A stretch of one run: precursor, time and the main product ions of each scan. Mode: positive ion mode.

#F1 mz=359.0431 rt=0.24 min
269.0484 = 100, 359.0427 = 65, 199.9905 = 39, 301.0375 = 37, 132.0032 = 26, 204.0236 = 26, 255.0329 = 20, 257.0475 = 17,
146.0184 = 13, 270.0505 = 11, 226.0051 = 8, 175.0445 = 7, 126.9731 = 6, 243.0327 = 6, 315.0533 = 6, 189.0606 = 6,
287.0577 = 6, 134.0182 = 5

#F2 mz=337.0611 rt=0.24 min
337.0609 = 100, 204.0236 = 73, 279.0557 = 71, 132.0024 = 52, 146.0182 = 33, 203.0767 = 32, 178.0081 = 25, 175.0451 = 19,
233.0507 = 19, 261.0461 = 14, 138.0522 = 13, 221.0493 = 13, 217.0560 = 10, 160.0351 = 9, 247.0651 = 9, 221.0855 = 7,
189.0603 = 6, 280.0594 = 6

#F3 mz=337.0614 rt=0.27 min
337.0609 = 100, 204.0240 = 78, 279.0556 = 76, 132.0031 = 48, 146.0188 = 41, 203.0763 = 36, 178.0083 = 30, 175.0448 = 25,
233.0515 = 21, 261.0453 = 14, 138.0518 = 13, 217.0557 = 11, 221.0501 = 11, 235.0668 = 9, 160.0342 = 8, 247.0663 = 7,
189.0611 = 7, 280.0598 = 6

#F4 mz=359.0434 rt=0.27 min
269.0485 = 100, 359.0422 = 52, 301.0371 = 43, 199.9902 = 33, 257.0479 = 28, 204.0247 = 26, 255.0325 = 26, 132.0027 = 24,
287.0591 = 9, 146.0175 = 8, 270.0526 = 8, 226.0056 = 7, 271.0612 = 7, 243.0352 = 6, 315.0538 = 5, 203.0780 = 5,
302.0402 = 5, 126.9765 = 4

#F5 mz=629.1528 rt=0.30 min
337.0617 = 100, 338.0648 = 12, 315.0804 = 10

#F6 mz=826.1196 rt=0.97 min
622.0276 = 100, 188.0707 = 39, 623.0342 = 16, 205.0968 = 12, 189.0738 = 5, 206.1020 = 3

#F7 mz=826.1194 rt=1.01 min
622.0300 = 100, 188.0704 = 33, 623.0299 = 16, 205.0986 = 13, 249.0612 = 7, 189.0726 = 5, 206.0999 = 3

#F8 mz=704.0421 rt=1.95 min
644.0107 = 100, 645.0115 = 13, 582.0091 = 7, 602.0153 = 5

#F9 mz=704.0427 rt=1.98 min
644.0075 = 100, 645.0113 = 12, 602.0287 = 5

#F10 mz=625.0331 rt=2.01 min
622.0289 = 100, 623.0311 = 18, 540.0056 = 11, 477.9889 = 4, 558.0176 = 3

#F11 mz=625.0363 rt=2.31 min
622.0287 = 100, 623.0323 = 18, 540.0069 = 12, 477.9890 = 4, 558.0157 = 4

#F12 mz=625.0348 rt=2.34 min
622.0289 = 100, 623.0322 = 17, 540.0065 = 11, 477.9884 = 5, 558.0177 = 4

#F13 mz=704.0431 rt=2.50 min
644.0089 = 100, 645.0074 = 19, 366.8831 = 5

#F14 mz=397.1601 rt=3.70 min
397.1596 = 100, 361.1810 = 7, 362.1849 = 1, 395.2236 = 1, 120.0818 = 1, 175.1154 = 1, 268.0967 = 1

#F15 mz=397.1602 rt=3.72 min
397.1592 = 100, 361.1842 = 6, 232.1694 = 1

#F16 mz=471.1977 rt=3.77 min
471.1971 = 100, 435.2205 = 11, 156.0756 = 3, 436.2276 = 2, 353.0856 = 1, 311.0798 = 1, 259.1133 = 1, 218.0193 = 1,
156.0145 = 1, 312.0829 = 1, 257.1273 = 1, 271.1497 = 1

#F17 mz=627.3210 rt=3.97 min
624.0364 = 100, 627.3220 = 76, 625.0399 = 21, 569.3162 = 9, 623.0272 = 8, 560.0234 = 8, 542.0095 = 7, 168.0021 = 6,
622.0367 = 5

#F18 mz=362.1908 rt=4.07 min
362.1930 = 100, 218.1503 = 18

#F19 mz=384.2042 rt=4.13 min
384.2026 = 100, 331.2133 = 6, 163.0260 = 5, 381.1938 = 5, 207.0546 = 5

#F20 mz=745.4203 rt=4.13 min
745.4209 = 100, 745.2677 = 1

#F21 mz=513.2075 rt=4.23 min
513.2059 = 100, 477.2297 = 12, 510.3080 = 5, 511.2944 = 4, 259.1120 = 4, 478.2449 = 3

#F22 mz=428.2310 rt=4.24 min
428.2297 = 100, 425.2242 = 6, 425.7193 = 3, 89.0602 = 2, 133.0850 = 2, 177.1102 = 2

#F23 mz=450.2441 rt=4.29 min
450.2429 = 100, 447.2324 = 4, 89.0586 = 3, 133.0856 = 3, 233.0691 = 2, 144.0758 = 2, 277.0991 = 2, 447.7341 = 1,
448.2298 = 1, 196.0875 = 1, 304.1876 = 1, 135.0023 = 1

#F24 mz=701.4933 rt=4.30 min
701.4937 = 100, 644.0073 = 14, 645.0159 = 2

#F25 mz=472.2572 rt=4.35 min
472.2553 = 100, 469.2479 = 5, 469.7440 = 2, 447.2363 = 2, 142.9381 = 2, 470.2572 = 2, 290.2050 = 1, 131.0688 = 1

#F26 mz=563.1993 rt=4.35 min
563.2006 = 100, 527.2239 = 10, 529.2242 = 3, 491.2361 = 2, 528.2447 = 2, 345.1844 = 1

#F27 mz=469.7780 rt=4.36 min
469.2522 = 100, 469.2007 = 91

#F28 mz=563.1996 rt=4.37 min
563.1982 = 100, 389.2281 = 17, 527.2275 = 8, 390.2325 = 4, 142.9392 = 4, 491.2469 = 4, 528.2191 = 3, 529.2228 = 2,
561.2975 = 2

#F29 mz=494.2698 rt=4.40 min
494.2703 = 100, 491.1619 = 55, 492.1639 = 24, 492.2958 = 8, 332.2256 = 5, 350.2340 = 4, 89.0616 = 3, 453.1913 = 3,
300.1972 = 2, 355.0423 = 2, 456.1922 = 2

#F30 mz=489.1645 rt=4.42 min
489.1634 = 100, 453.1855 = 12, 355.0419 = 3, 455.1815 = 2, 385.0444 = 2, 454.1879 = 2, 486.7331 = 2, 313.2238 = 1

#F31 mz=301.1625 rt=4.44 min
301.1626 = 100, 255.1565 = 54, 197.1143 = 10, 227.1192 = 5

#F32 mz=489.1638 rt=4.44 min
489.1638 = 100, 453.1854 = 8, 487.2267 = 6, 140.0703 = 4, 311.2018 = 4, 449.1828 = 4, 135.0004 = 4, 241.1102 = 4

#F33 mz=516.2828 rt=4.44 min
516.2828 = 100, 513.7760 = 3, 513.2787 = 3, 166.0902 = 2, 89.0618 = 2, 372.2382 = 1

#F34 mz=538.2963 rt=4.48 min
538.2964 = 100, 133.0845 = 3, 363.2532 = 2, 536.2981 = 2, 535.7512 = 1, 131.0725 = 1, 535.2656 = 1

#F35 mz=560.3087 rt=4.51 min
560.3086 = 100, 387.2153 = 5, 199.0220 = 1, 388.2181 = 1, 558.2947 = 1, 177.1130 = 1, 369.2007 = 1, 557.2922 = 1,
557.7885 = 1, 405.2225 = 1, 389.2285 = 1, 144.0751 = 1

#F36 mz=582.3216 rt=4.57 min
582.3229 = 100, 579.2879 = 4

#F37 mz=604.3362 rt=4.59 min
604.3364 = 100, 89.0590 = 2, 144.0758 = 2, 601.8225 = 2, 602.3210 = 1

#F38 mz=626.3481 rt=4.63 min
623.0325 = 100, 626.3480 = 33, 624.0333 = 26, 541.0060 = 7, 622.0262 = 4

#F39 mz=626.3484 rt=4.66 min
623.0321 = 100, 624.0340 = 23, 541.0094 = 10, 540.0035 = 4, 542.0087 = 4, 478.9894 = 3

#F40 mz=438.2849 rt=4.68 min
438.2834 = 100, 274.2177 = 73, 292.2287 = 26, 275.2207 = 14, 436.2723 = 8, 246.2171 = 6, 418.2537 = 6, 293.2329 = 4,
290.2151 = 4

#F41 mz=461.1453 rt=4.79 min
415.1433 = 100, 341.1052 = 64, 112.9913 = 26, 416.1438 = 22, 342.1086 = 14, 225.0436 = 10, 303.0876 = 9, 397.1318 = 8,
323.0906 = 8, 287.2006 = 7, 285.0775 = 7, 359.1131 = 6, 149.0119 = 6, 189.0218 = 6, 207.0310 = 5, 267.0776 = 4,
400.1753 = 4, 245.0536 = 4

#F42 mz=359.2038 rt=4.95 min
359.2043 = 100, 313.2002 = 30, 255.1558 = 12, 202.1081 = 5, 257.1722 = 5, 140.0757 = 4

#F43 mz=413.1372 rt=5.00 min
142.9383 = 100, 253.1923 = 10, 144.9335 = 6, 197.1314 = 5, 271.2067 = 3, 160.9485 = 3

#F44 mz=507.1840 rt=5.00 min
443.1430 = 100, 136.9207 = 54, 425.1338 = 41, 407.1211 = 38, 154.9318 = 37, 177.9485 = 23, 444.1463 = 22, 113.9625 = 21,
195.9577 = 20, 172.9440 = 18, 343.1357 = 18, 363.1880 = 16, 158.9037 = 15, 142.9387 = 15, 465.1206 = 13, 345.1775 = 12,
271.2073 = 12, 193.9187 = 11

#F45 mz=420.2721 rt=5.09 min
420.2737 = 100, 274.2156 = 68, 275.2201 = 22, 292.2268 = 7, 246.2234 = 6, 106.0623 = 5

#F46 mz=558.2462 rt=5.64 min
142.9382 = 100, 438.2986 = 53, 460.2804 = 19, 439.3064 = 14, 478.2969 = 8, 556.3030 = 7, 144.9355 = 6, 135.0810 = 6,
80.9476 = 5, 555.2734 = 5, 160.9496 = 5, 556.2510 = 5

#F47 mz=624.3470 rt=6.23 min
622.0291 = 100, 255.2108 = 16, 540.0063 = 12, 477.9901 = 5, 558.0168 = 4, 273.2209 = 4, 256.2142 = 3, 393.9704 = 3

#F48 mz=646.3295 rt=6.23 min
469.2932 = 100, 470.2945 = 22, 451.2813 = 13, 646.3307 = 7, 471.2982 = 5, 452.2865 = 4, 511.3029 = 4

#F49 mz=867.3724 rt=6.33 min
453.1670 = 100, 454.1705 = 30, 455.1697 = 11, 437.1927 = 9

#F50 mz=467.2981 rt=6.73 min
467.2977 = 100, 465.2853 = 8, 465.2515 = 4, 135.1167 = 3, 211.0617 = 3

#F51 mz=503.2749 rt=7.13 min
467.2966 = 100, 468.2978 = 20, 465.2949 = 11, 469.3156 = 7, 433.1937 = 6, 80.9486 = 5

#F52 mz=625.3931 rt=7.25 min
622.0293 = 100, 623.0310 = 24, 540.0062 = 12, 477.9890 = 6, 558.0184 = 4, 393.9708 = 3

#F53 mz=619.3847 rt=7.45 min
540.0071 = 100, 477.9899 = 39, 558.0180 = 31, 455.9874 = 21, 393.9710 = 20, 475.9952 = 20, 413.9789 = 13, 331.9548 = 13,
415.9732 = 12, 351.9648 = 7, 541.0101 = 6, 289.9439 = 6, 290.9312 = 5, 457.9838 = 5, 353.9563 = 5, 333.9511 = 5,
478.9863 = 5, 395.9671 = 5

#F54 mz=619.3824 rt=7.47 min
540.0064 = 100, 477.9892 = 37, 558.0179 = 32, 475.9924 = 25, 393.9699 = 20, 455.9866 = 17, 413.9791 = 13, 415.9737 = 12,
331.9561 = 9, 541.0112 = 9, 351.9626 = 7, 289.9431 = 6, 617.3656 = 5, 373.9660 = 5, 290.9267 = 4, 478.9810 = 4,
371.9729 = 4, 353.9574 = 4

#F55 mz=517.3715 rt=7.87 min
517.3728 = 100, 343.2238 = 12, 315.1946 = 6, 345.2338 = 5, 80.9477 = 5

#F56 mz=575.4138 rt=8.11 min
575.4115 = 100, 343.2178 = 2, 573.3771 = 2, 397.2158 = 1, 317.2043 = 1

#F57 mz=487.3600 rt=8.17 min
487.3583 = 100, 375.1719 = 76, 319.1077 = 38, 263.0467 = 24, 376.1764 = 14, 320.1122 = 11, 432.2436 = 4, 119.0860 = 3,
431.2383 = 3, 430.3407 = 3

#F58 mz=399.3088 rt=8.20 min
399.3076 = 100, 343.2225 = 35, 311.2961 = 17, 283.2650 = 6, 337.2286 = 4

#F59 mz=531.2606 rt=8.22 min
531.2614 = 100, 375.1671 = 1, 319.1161 = 1, 361.2312 = 1

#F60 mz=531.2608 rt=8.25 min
531.2607 = 100, 375.1753 = 6, 319.1141 = 5, 361.2310 = 5, 98.9761 = 3, 431.2292 = 3, 200.9533 = 3

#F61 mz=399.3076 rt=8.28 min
311.2943 = 100, 399.3087 = 70, 312.2968 = 20, 85.0982 = 3

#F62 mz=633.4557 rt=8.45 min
633.4547 = 100, 519.2639 = 15, 520.2664 = 6, 311.2957 = 5, 631.4345 = 5, 301.2110 = 3

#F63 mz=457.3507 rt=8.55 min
457.3512 = 100, 343.2198 = 14, 345.2388 = 3, 344.2278 = 3, 261.1295 = 2

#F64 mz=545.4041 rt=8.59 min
545.4031 = 100, 198.8603 = 2, 543.3839 = 2

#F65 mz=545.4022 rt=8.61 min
545.4031 = 100, 216.9220 = 7, 80.9473 = 5

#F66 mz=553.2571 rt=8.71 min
550.6273 = 100, 553.2559 = 76, 551.6337 = 41, 419.1876 = 4, 298.3484 = 4

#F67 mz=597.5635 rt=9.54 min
597.5630 = 100, 123.0415 = 11, 579.5477 = 10, 195.1002 = 9, 193.0827 = 6, 307.1559 = 6, 209.0798 = 6, 295.1187 = 5,
117.0727 = 5, 235.1292 = 5

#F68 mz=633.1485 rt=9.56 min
633.1489 = 100, 357.0689 = 5, 223.0665 = 3, 373.0950 = 2, 226.0443 = 2, 361.0233 = 2, 358.0728 = 2, 356.0699 = 2,
285.0064 = 1, 355.0716 = 1, 631.4395 = 1, 123.0409 = 1, 184.8907 = 1, 149.0547 = 1, 287.0033 = 1, 372.1068 = 1,
224.0666 = 1, 242.8474 = 1

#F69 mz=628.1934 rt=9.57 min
355.0696 = 100, 356.0694 = 44, 299.0615 = 41, 223.0640 = 38, 285.0095 = 37, 371.1002 = 23, 225.0423 = 22, 266.9983 = 20,
359.0302 = 17, 281.0536 = 12, 357.0689 = 11, 625.0332 = 11, 300.0602 = 11, 286.0074 = 10, 167.0549 = 9, 224.0659 = 9,
360.0273 = 8, 341.0179 = 8

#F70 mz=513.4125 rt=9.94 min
513.4135 = 100, 184.8882 = 16, 256.2644 = 5, 242.8457 = 5, 197.0840 = 5

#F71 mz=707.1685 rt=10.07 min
707.1677 = 100, 355.0687 = 4, 356.0675 = 3, 357.0688 = 3, 361.0259 = 2, 223.0626 = 2, 372.1022 = 2, 373.0984 = 1,
299.0603 = 1, 358.0677 = 1, 225.0606 = 1, 224.0634 = 1, 285.0044 = 1, 267.0042 = 1, 283.0466 = 1, 301.0591 = 1,
431.0869 = 1, 287.0039 = 1

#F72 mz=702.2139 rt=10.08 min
355.0699 = 100, 223.0633 = 50, 356.0721 = 45, 299.0618 = 41, 359.0273 = 36, 429.0869 = 33, 357.0649 = 32, 285.0100 = 28,
371.0978 = 28, 341.0186 = 24, 281.0508 = 22, 225.0408 = 17, 286.0095 = 15, 167.0541 = 14, 430.0912 = 13, 360.0295 = 13,
267.0006 = 12, 149.0432 = 11

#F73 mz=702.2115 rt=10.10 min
355.0677 = 100, 359.0269 = 53, 299.0618 = 45, 223.0624 = 45, 285.0092 = 31, 281.0507 = 27, 266.9975 = 25, 356.0748 = 24,
341.0167 = 24, 286.0132 = 23, 300.0653 = 22, 357.0742 = 22, 429.0848 = 21, 167.0551 = 21, 284.8185 = 21, 225.0389 = 17,
184.8878 = 15, 267.1169 = 13

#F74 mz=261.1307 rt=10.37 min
261.1296 = 100, 97.0643 = 5

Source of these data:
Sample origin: Homo sapiens
Acquired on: maXis
Preparation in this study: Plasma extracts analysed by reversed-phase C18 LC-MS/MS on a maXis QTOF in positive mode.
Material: blood plasma
Method: C18 reversed phase, positive mode, maXis QTOF
Title: ONR - Human-Plasma - QTOF
MassIVE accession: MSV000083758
